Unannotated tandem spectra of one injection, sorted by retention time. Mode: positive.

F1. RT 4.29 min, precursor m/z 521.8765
mz_values = { 503.2034,502.0567,504.1768,459.0907,477.0805,448.0659,505.1090,484.0283,368.1105,485.1676,479.0930,366.0048,430.0567,460.0851,486.0121,461.0945,478.0916,449.0952,505.3586,456.1164,432.0753,442.0504,441.0947,402.0942,251.1234,416.0962,415.1753,502.6686,475.1845,340.0851,443.1427,476.1606,283.1660,457.0617,480.0874,462.1057 };
intensity_values = { 1.000,0.547,0.481,0.123,0.120,0.104,0.102,0.089,0.085,0.063,0.063,0.056,0.051,0.051,0.047,0.045,0.044,0.041,0.036,0.033,0.032,0.031,0.031,0.030,0.028,0.027,0.026,0.025,0.024,0.023,0.022,0.022,0.022,0.022,0.022,0.022 };

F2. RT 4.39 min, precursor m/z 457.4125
mz_values = { 439.0999,395.0814,421.1147,440.0711,396.0669,422.1219,397.0711,393.1279,351.1201,379.1105,365.1247,411.1239,394.1433,205.1029,352.1265,322.9656,161.0946,378.0066,333.1107,441.0037,323.1412,380.0750 };
intensity_values = { 1.000,0.389,0.269,0.224,0.085,0.078,0.065,0.052,0.052,0.050,0.028,0.025,0.023,0.021,0.019,0.017,0.016,0.016,0.013,0.013,0.012,0.011 };

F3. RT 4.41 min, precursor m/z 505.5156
mz_values = { 488.0622,281.0731,486.0440,487.0843,432.0752,489.1570,441.1678,433.9762,470.0690,352.0754,416.0201,336.0154,282.0426,413.9589,433.0402,469.1230,263.0579,442.1526,399.1237,445.0822,282.9758,264.0389,279.9570,251.1110,428.0670,415.0371,354.0463,398.0621,417.1285,324.9678,430.1503,295.0747,423.2171,313.1206,378.0507,221.1014 };
intensity_values = { 1.000,0.718,0.707,0.549,0.386,0.352,0.297,0.252,0.247,0.231,0.219,0.210,0.200,0.193,0.187,0.176,0.174,0.169,0.160,0.160,0.156,0.150,0.132,0.129,0.120,0.120,0.119,0.099,0.098,0.096,0.091,0.089,0.088,0.088,0.088,0.084 };

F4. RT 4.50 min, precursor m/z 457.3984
mz_values = { 395.1046,439.0980,421.1014,440.0801,396.0986,422.1150,379.0753,397.0760,393.0949,351.1147,365.1460,411.1124,423.1022,161.0552,441.1885,377.0762,324.1922,353.1434,323.0040,413.1131,403.0842,352.0187,323.2078,334.1196,366.2004,203.0388,231.0857,333.1582,394.1133,187.1635,398.1210,380.0579,189.0458 };
intensity_values = { 1.000,0.879,0.344,0.236,0.196,0.097,0.071,0.066,0.049,0.042,0.038,0.025,0.024,0.023,0.020,0.018,0.018,0.017,0.017,0.016,0.016,0.015,0.014,0.014,0.013,0.013,0.013,0.012,0.012,0.012,0.011,0.011,0.010 };

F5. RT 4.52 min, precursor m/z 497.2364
mz_values = { 479.0847,435.0603,480.0750,481.0583,436.0576,463.0751,461.1038,260.0544,417.0659,443.1408,425.0761,245.0590 };
intensity_values = { 1.000,0.286,0.249,0.074,0.058,0.050,0.029,0.023,0.022,0.019,0.013,0.011 };

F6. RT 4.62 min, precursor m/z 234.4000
mz_values = { 191.0534,161.1481,190.0576,214.9426,164.0215,204.0331,174.9886,205.0900,186.0649,143.0747,145.0530,215.0999,163.0408,135.0844,173.9908,162.1671,192.9280,177.9908,175.9238,147.1718,123.9281,215.8706,146.8968,165.9907,148.0843,192.0245 };
intensity_values = { 1.000,0.645,0.527,0.404,0.367,0.351,0.317,0.306,0.249,0.245,0.227,0.227,0.204,0.196,0.195,0.173,0.168,0.162,0.155,0.142,0.141,0.129,0.109,0.102,0.098,0.094 };

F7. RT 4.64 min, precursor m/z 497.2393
mz_values = { 479.1071,480.0791,435.0560,481.0530,417.0931,436.0537,437.1116,460.9971,463.0664,487.9594,259.9810,443.1910 };
intensity_values = { 1.000,0.252,0.176,0.090,0.036,0.033,0.024,0.020,0.016,0.014,0.012,0.010 };

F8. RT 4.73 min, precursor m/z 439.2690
mz_values = { 421.0799,397.0806,379.1236,422.1148,351.0962,323.0975,395.1390,393.0958,365.0920,411.0681,161.0590,177.0593,398.0920,324.2249,403.1037,203.0499,377.1410,361.1189,380.0642,333.0834,205.1176,175.0676,303.0187,201.0673,189.0501,231.0379,352.0411,348.0687,396.1246,219.0321,423.1046,133.1008,221.0248,412.0728,287.0787,420.2065 };
intensity_values = { 1.000,0.316,0.236,0.224,0.176,0.175,0.146,0.140,0.124,0.107,0.101,0.095,0.091,0.090,0.088,0.088,0.083,0.080,0.075,0.073,0.061,0.055,0.054,0.053,0.052,0.052,0.052,0.051,0.051,0.051,0.050,0.046,0.041,0.041,0.040,0.038 };

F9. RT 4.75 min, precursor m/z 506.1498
mz_values = { 487.1798,488.0745,471.0725,489.0722,470.1165,453.1350,459.1920,460.2303,469.1359,380.0872,486.1242,416.0794,472.0811,434.0986,229.1810,354.0266,417.1402,465.9776,435.1009,280.0076,352.0845,249.1000,415.0728,443.1451,426.0912,452.0879,432.1184,371.0544,261.9882,468.6759,251.0912,378.0620,355.0305,427.0898,430.8522,277.0228 };
intensity_values = { 1.000,0.731,0.483,0.454,0.247,0.245,0.243,0.167,0.158,0.151,0.144,0.133,0.132,0.129,0.128,0.120,0.114,0.108,0.104,0.103,0.096,0.081,0.081,0.081,0.078,0.075,0.074,0.073,0.070,0.065,0.064,0.061,0.060,0.060,0.060,0.059 };

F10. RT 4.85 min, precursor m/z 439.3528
mz_values = { 397.1008,421.0586,398.0991,379.0894,422.0822,403.0766,203.0394,393.1230,380.1373,261.0723,173.0832,375.0633,351.1295,161.0222,219.0036,337.0970,394.1363,175.1911,365.1144,385.0758,395.1624,201.1487,411.1863,377.0512,204.0388,347.0825,369.0801,349.1041,282.0388,404.1095,420.1008,183.0680,179.0584,411.9812,289.0694,177.0757 };
intensity_values = { 1.000,0.352,0.237,0.144,0.090,0.083,0.074,0.066,0.039,0.036,0.035,0.035,0.034,0.030,0.028,0.026,0.023,0.022,0.021,0.019,0.019,0.019,0.019,0.018,0.018,0.017,0.017,0.015,0.015,0.014,0.014,0.014,0.013,0.012,0.012,0.012 };

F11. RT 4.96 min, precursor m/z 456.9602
mz_values = { 439.0847,395.0971,437.0926,421.0934,440.0939,422.0998,396.0952,438.1102,411.1005,379.1184,393.0780,427.1610,409.1713,323.0638,203.0990,394.1082,397.0273,161.0629,385.0599,412.0843,419.0573,367.0798,410.1476,219.0731,375.1089,413.1033,420.1141,383.1454,351.1123,305.0879,177.0678,398.1459,403.0741,378.0889,333.1374,189.0674 };
intensity_values = { 1.000,0.518,0.409,0.409,0.188,0.145,0.131,0.116,0.107,0.062,0.049,0.044,0.040,0.035,0.032,0.030,0.029,0.028,0.027,0.025,0.023,0.022,0.022,0.021,0.019,0.019,0.018,0.018,0.018,0.017,0.017,0.016,0.015,0.013,0.013,0.013 };

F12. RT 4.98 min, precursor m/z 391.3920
mz_values = { 341.0340,373.0636,333.0597,323.0723,285.1101,342.0121,355.0349,343.0847,374.0923,249.0629,345.1106,311.0914,231.0927,329.0720,363.1414,273.0628,315.1147,276.9652,261.1065,327.1042,295.0438,324.0082,349.0479,265.0333,259.0445,219.0462,275.1541,334.0076,305.0057,257.0661,283.1235,321.0811,347.1158,181.0614,233.0412,331.0522 };
intensity_values = { 1.000,0.482,0.250,0.163,0.139,0.118,0.112,0.100,0.094,0.089,0.086,0.082,0.073,0.069,0.065,0.054,0.053,0.052,0.048,0.040,0.040,0.036,0.035,0.034,0.034,0.033,0.031,0.028,0.028,0.027,0.026,0.026,0.026,0.025,0.024,0.023 };

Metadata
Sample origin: Fungi
Acquired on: amaZon X
Preparation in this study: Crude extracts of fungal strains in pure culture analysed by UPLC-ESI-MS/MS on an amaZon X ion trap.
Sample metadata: material: crude extract of pure fungal culture; setting: root endosphere isolate; method: UPLC-ESI-MS/MS, amaZon X
Project: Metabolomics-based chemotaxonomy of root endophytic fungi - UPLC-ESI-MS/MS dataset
